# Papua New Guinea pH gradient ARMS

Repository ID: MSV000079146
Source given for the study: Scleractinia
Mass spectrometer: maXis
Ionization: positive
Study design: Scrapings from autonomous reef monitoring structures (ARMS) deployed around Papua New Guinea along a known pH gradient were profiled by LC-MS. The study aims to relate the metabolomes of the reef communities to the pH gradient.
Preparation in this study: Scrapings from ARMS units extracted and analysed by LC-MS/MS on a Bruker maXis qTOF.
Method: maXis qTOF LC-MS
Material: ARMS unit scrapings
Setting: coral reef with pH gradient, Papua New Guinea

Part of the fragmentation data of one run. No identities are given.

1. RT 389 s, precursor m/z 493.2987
strong (>30%): 493.2988
medium (5-30%): 191.1029 325.1754 326.1866
weak (<5%): 100.1130 142.0585 149.0969 155.0668 165.0896 173.0750 177.0855 179.1029 184.0732 187.1506 190.9568 193.0803 222.1067 224.9333 225.0438 233.1313 241.1110 249.1500 249.1783 261.0661 262.1412 311.0541 318.1704 335.9961 359.2206 374.1757 409.2934 427.1759 463.1413 463.2012 486.3648 491.2833

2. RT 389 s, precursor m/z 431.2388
strong (>30%): 371.2183
medium (5-30%): 95.0882 121.0765 129.0580 135.1126 144.0580 145.0582 148.0050 149.1324 169.0990 172.1181 182.0779 196.0924 199.0773 223.0033 237.0543 245.1484 251.1235 269.1115 275.1423 293.0460 297.1348 302.2026 311.2050 313.0897 315.1496 352.1307 357.1227 365.2050 369.2758 370.2043 372.2241 373.2199 377.1947 416.2031 431.2384

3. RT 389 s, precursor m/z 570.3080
strong (>30%): 567.3292 568.3344 570.3073
medium (5-30%): 104.1105 107.9693 135.1126 137.0597 140.0330 151.0708 158.9645 163.0739 177.0246 183.0378 184.0726 199.1447 200.1485 203.1047 204.1176 239.2329 261.0365 273.2244 293.0529 305.1748 315.2256 377.8327 379.2217 389.0560 389.2447 407.2656 410.0505 453.2920 497.2350 508.3196 509.2900 511.2809 567.7973

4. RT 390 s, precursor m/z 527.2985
strong (>30%): 107.0869 119.0919 137.0604 138.0664 145.1036 147.1161 149.0976 151.0780 189.0890 203.1057 212.0826 241.1217 242.1262 243.1333 255.1363 271.1990 363.2222 389.2478 390.2597 524.3894
medium (5-30%): 123.1144 133.1035 159.1154 161.0827 167.0617 187.1450 199.1417 228.1848 230.1023 257.1527 269.1549 281.1535 285.1447 307.1783 346.6657 408.2630

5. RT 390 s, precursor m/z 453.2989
strong (>30%): 137.0591 177.0895 219.1020
medium (5-30%): 105.0699 109.1021 121.1020 131.0818 133.0994 136.1184 137.0949 149.0967 161.1293 163.0743 164.0759 171.1220 175.0741 178.0984 179.0715 187.1494 191.1056 192.1126 201.1633 203.1065 205.0831 205.1204 206.1288 215.1023 220.1013 231.0989 233.1194 245.1248 245.1584 259.1327 275.2366 411.2918 435.2964

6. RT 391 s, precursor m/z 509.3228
strong (>30%): 104.1068 184.0717 509.3213
medium (5-30%): 125.0012 134.1289 142.9446 175.0783 176.9891 201.1576 215.0715 217.0344 217.1194 239.2419 241.2068 262.0959 273.1814 295.2200 305.2997 311.2312 315.2695 317.1522 327.3121 337.2738 339.1917 369.2397 370.2385 371.2311 376.1476 402.1855 415.2061 427.2414 433.2228 442.2666 471.1415 492.3386 507.2777

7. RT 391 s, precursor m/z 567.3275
strong (>30%): 483.3083 507.3090 567.3286
medium (5-30%): 112.0877 123.1215 137.0627 143.0826 149.0958 158.9669 164.9207 179.0692 184.0704 199.0911 216.1879 221.0993 243.1394 245.0890 301.2033 303.1996 339.2895 348.1012 349.0673 359.2807 360.1262 377.1894 378.0336 378.1828 432.2388 473.7846 497.3143 501.2367 508.3081 508.3433 526.7681 564.3238 565.3197

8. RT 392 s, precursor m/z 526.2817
strong (>30%): 269.1517 407.2603 524.3859 526.2749
medium (5-30%): 135.1127 144.0771 160.9504 161.0918 175.0758 183.1375 191.0999 198.9771 216.9818 227.1865 229.1194 238.0186 243.1371 245.0206 261.1562 271.1690 287.1852 339.2880 352.1158 379.2266 399.7668 427.2418 433.2149 439.2503 448.3102 449.3233 475.2286 479.0105 482.7594 495.2268 523.2273 524.3294

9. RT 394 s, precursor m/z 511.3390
strong (>30%): 511.3407
medium (5-30%): 184.0751 220.0027 238.0159 293.1509 335.1495 339.2915 358.2025 493.3216
weak (<5%): 107.0487 109.0644 114.0555 116.1071 138.0869 163.0159 164.0144 173.1310 176.9924 177.1168 187.1503 188.0497 194.0545 212.9197 223.0920 251.1720 314.2627 321.2442 322.1687 369.1892 371.1575 377.1512 378.7956 484.5089 494.3287 509.2860 509.3180

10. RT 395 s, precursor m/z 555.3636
strong (>30%): 555.3647
medium (5-30%): 160.9021 259.1649 261.1404 275.1577 320.1940 372.2556 485.3363 495.3438 553.3506
weak (<5%): 104.1083 123.0419 131.0967 173.1374 202.1408 203.1777 206.1329 209.0750 215.0186 224.1068 232.0290 233.0912 263.2405 264.1098 266.9214 271.1487 287.1845 351.1856 373.2731 424.8458 443.1620 449.2408 493.2258 496.3549 539.3108 547.0614

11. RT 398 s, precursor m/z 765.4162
strong (>30%): 765.4119
medium (5-30%): 125.0212 183.0995 189.0552 196.9989 232.9426 233.1279 273.2306 315.1916 318.2197 359.1899 360.2015 363.2295 371.1694 385.2101 389.2085 404.2153 414.3036 418.2676 447.2062 449.2708 456.3133 476.3305 495.2084 535.2888 558.8173 591.2669 620.4053 631.1086 640.3515 646.1257 676.2238 677.8809 682.1988 684.4722 694.1752

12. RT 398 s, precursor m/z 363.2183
strong (>30%): 105.0013 126.0195 135.1157 347.2562 348.2581
medium (5-30%): 101.0589 107.0488 111.0461 119.0875 123.0805 130.9989 136.0463 145.0388 145.1037 154.0769 160.0148 163.1079 165.0894 174.0974 179.0717 179.1410 183.0322 191.1464 205.0915 208.1496 217.1574 236.1306 237.1011 253.0760 267.2144 276.0968 291.1443 295.1343 304.1427 331.0925 346.2395

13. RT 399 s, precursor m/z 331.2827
strong (>30%): 91.0559 109.1004 129.0719 131.0880 240.2650 241.2725
medium (5-30%): 91.0718 92.0583 95.0513 95.0824 110.9760 119.0508 121.0635 122.1058 123.1151 125.0971 135.1174 137.1281 144.0892 146.1039 147.1149 153.0685 155.0818 158.0401 167.0900 177.0273 178.0881 191.1122 201.1627 215.0076 233.0910 258.2474 289.0839 290.0490 305.1472 310.1073

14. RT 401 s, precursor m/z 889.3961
strong (>30%): 142.9400 158.9646 168.1131 233.1284 254.1160 256.2206 314.0696 319.2188 329.2092 363.2001 371.1702 394.2591 434.2721 478.2141 513.3578 515.3333 516.3246 523.3259 538.2454 567.3141 606.2859 609.2787 684.5778 739.0339 745.8231 757.3843 874.3115 886.3630 889.3974
medium (5-30%): 262.2188 284.3224 365.2053 369.2020 543.3641 569.1738 849.4954

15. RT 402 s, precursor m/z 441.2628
strong (>30%): 441.2643
medium (5-30%): 107.0860 133.0892 147.1244 153.1275 173.0828 244.1211 277.1795 294.2430 371.1617 372.1663 373.2454 439.2360 439.2740
weak (<5%): 96.0823 175.1521 195.0959 219.0946 236.1676 285.0877 288.9077 306.2081 313.1088 341.2090 345.2407 346.2584 355.2071 361.3018 370.0855 373.1668 374.1588 374.2248 375.2374 395.1360 410.3204 438.7549

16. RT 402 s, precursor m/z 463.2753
strong (>30%): 463.2758
medium (5-30%): 99.0465 132.0878 133.0708 149.1323 159.0616 191.1163 191.1768 224.1966 233.1677 251.2527 262.9230 265.1885 285.0575 332.2128 337.1607 337.2484 343.1841 361.2073 370.1314 381.1551 383.1704 391.2493 397.3073 398.2480 401.1711 401.2841 419.1771 419.2485 420.2566 423.1501 446.2350 460.1906 460.4008 461.2909 461.3982

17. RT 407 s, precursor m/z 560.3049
strong (>30%): 309.1165
medium (5-30%): 141.0697 155.0866 169.0997 211.1469 212.1515 235.1475 271.1667 289.1502 291.1319 293.1500 310.1188 311.1145 327.1271 328.1322 345.1371
weak (<5%): 129.0683 131.0832 157.1007 193.0948 209.1317 211.1059 253.1584 272.1703

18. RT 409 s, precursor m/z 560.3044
strong (>30%): 309.1162 327.1309
medium (5-30%): 100.0413 117.0770 129.0633 129.0778 169.0961 175.0744 175.1153 197.1333 200.0585 214.1067 225.1274 235.1507 237.0691 271.1710 291.1356 293.1468 298.1203 299.1191 310.1132 311.1168 311.1219 312.0623 313.9178 328.1353 329.1732 352.1942 389.3073 412.7713 423.1790 427.2712 479.2655 479.3085 558.3133 558.3460

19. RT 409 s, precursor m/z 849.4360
strong (>30%): 309.1153 327.1273
medium (5-30%): 307.1005 310.1217 311.1256 577.2720
weak (<5%): 328.1317 577.1780

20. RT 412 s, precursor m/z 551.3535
strong (>30%): 551.3568
medium (5-30%): 163.1062 169.1234 184.0770 189.0859 201.0872 201.1662 236.1462 238.7775 250.1940 257.2312 259.1531 260.1058 273.1553 280.1830 287.1953 340.2264 355.2266 358.1690 358.2858 379.1607 379.1956 379.2760 397.2083 404.3679 434.3672 439.0752 452.3180 474.2312 489.3231 493.3375 503.2575 505.2910 536.2891 542.7840 549.2900

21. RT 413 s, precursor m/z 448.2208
strong (>30%): 448.2235
medium (5-30%): 135.0804 161.1021 184.0869 194.0385 315.1362 384.2672 394.2369 412.2506 413.2555
weak (<5%): 104.9673 126.0204 133.1008 150.1306 171.1197 186.0905 187.1486 204.0616 251.1206 278.0453 306.0832 307.1530 327.1399 363.1954 373.3359 382.2404 385.1993 385.2545 390.6989 393.2048 407.2067 419.4090 422.2234 427.7935 433.3330 445.2398

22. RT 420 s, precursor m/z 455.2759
strong (>30%): 121.0633 455.2757
medium (5-30%): 95.0919 111.0953 112.8643 112.9954 123.1193 154.0844 154.1288 161.0613 171.1141 172.8183 177.0111 181.1068 189.0938 198.9844 202.1608 207.0141 233.1006 244.9207 245.0702 245.1044 247.0838 265.1558 271.1752 295.1173 321.1875 339.2612 355.2349 385.2258 388.8396 389.2204 430.1875 451.2092 453.2618 453.3847

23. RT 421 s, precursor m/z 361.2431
strong (>30%): 100.9369 102.9535 104.9680 361.2437
medium (5-30%): 91.0532 93.0057 97.1013 98.9771 105.0691 111.0828 115.0559 122.9812 129.0722 131.0843 135.0894 135.1168 143.0826 147.0109 149.1298 159.0823 159.1149 161.1321 180.0639 181.1069 197.1275 199.0378 209.0839 211.0713 216.0649 219.1416 229.0830 238.1442 257.9592 283.2324 295.1413 305.1989

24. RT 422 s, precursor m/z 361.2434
strong (>30%): 102.9547 104.9678 122.9761 361.2444
medium (5-30%): 103.0412 107.0881 111.1143 121.0678 137.0604 157.1041 158.9619 161.1398 163.0477 163.1519 171.1169 175.1179 177.0616 179.0746 179.1439 198.0928 209.0466 211.0657 217.0609 228.9708 245.1452 259.2171 269.1898 295.1650 298.1476 299.8476 302.2613 303.1478 313.1371 320.2042 331.1472 343.1952

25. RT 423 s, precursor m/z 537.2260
strong (>30%): 262.9981 265.0150
medium (5-30%): 117.0679 121.1006 131.0856 168.0588 197.0410 218.9503 221.0270 255.0907 257.2343 264.0004 266.0146 267.1236 282.0214 295.1960 296.2063 297.2191 299.0073 309.1048 313.1460 327.1287 331.1596 350.8955 357.3182 365.3000 374.2628 415.2291 424.8632 437.2005 454.3730 469.2377 535.2906 535.3539 535.4413 537.2316

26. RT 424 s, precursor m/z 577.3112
strong (>30%): 457.2701 577.3124
medium (5-30%): 133.0985 161.1273 164.9133 230.1781 231.1423 249.1815 256.2269 259.1404 269.1573 289.1651 293.0530 298.2063 310.9068 315.2063 364.2018 373.1159 378.1385 383.3071 398.2441 405.2049 437.1217 457.2201 458.2641 459.2540 464.3415 487.2916 497.2220 509.2222 509.2805 515.2126 517.2896 517.3607 518.3887 532.2734

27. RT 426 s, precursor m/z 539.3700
strong (>30%): 539.3735
medium (5-30%): 97.1033 121.0996 121.1182 123.0422 135.1150 137.0581 156.1318 179.0454 184.0729 193.0167 197.9753 205.1574 230.9032 234.1534 242.9441 258.8521 267.0847 274.2221 305.2061 308.2595 327.0208 423.1667 450.3309 461.2178 461.2469 461.3400 462.2346 467.2320 471.3579 479.3491 480.3446 500.2708 521.2198 530.4566 537.3156

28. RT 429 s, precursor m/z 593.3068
strong (>30%): 317.1449 318.1474 319.1686 367.0707 509.3221 510.3255 593.3093
medium (5-30%): 105.0738 105.1099 129.0655 133.0937 198.1375 217.1013 244.0277 263.2732 269.7025 295.1653 295.1892 303.1614 311.1280 321.0368 322.2514 329.1548 330.1518 337.6870 386.1718 391.2714 441.0035 441.2602 508.3102 511.3199 515.8175 551.2483 563.9101 575.4717 578.3446

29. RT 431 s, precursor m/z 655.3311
strong (>30%): 655.3351
medium (5-30%): 135.1151 174.9338 177.1147 189.1709 214.2204 225.1604 225.2201 239.1530 279.1248 283.1324 292.1611 315.1604 333.1678 343.1660 351.2539 369.2288 383.2176 389.2368 406.3917 449.2380 457.2450 463.7586 502.3208 507.3031 517.0937 525.2991 549.2484 552.0177 556.2280 565.2634 639.2727 641.2849 649.5209 652.3209 653.3696

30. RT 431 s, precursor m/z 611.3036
strong (>30%): 611.3088
weak (<5%): 115.0740 149.0426 158.9596 193.1164 202.1612 205.1290 209.1562 216.1297 238.0371 250.7422 267.1759 277.2063 295.1110 295.9766 309.1198 315.1315 315.1781 321.1794 323.1850 340.2046 379.2501 396.2849 402.1461 415.2336 427.3449 448.9006 488.3071 491.2106 491.2580 510.1029 511.2407 578.8505 586.3032 601.2003 609.1068
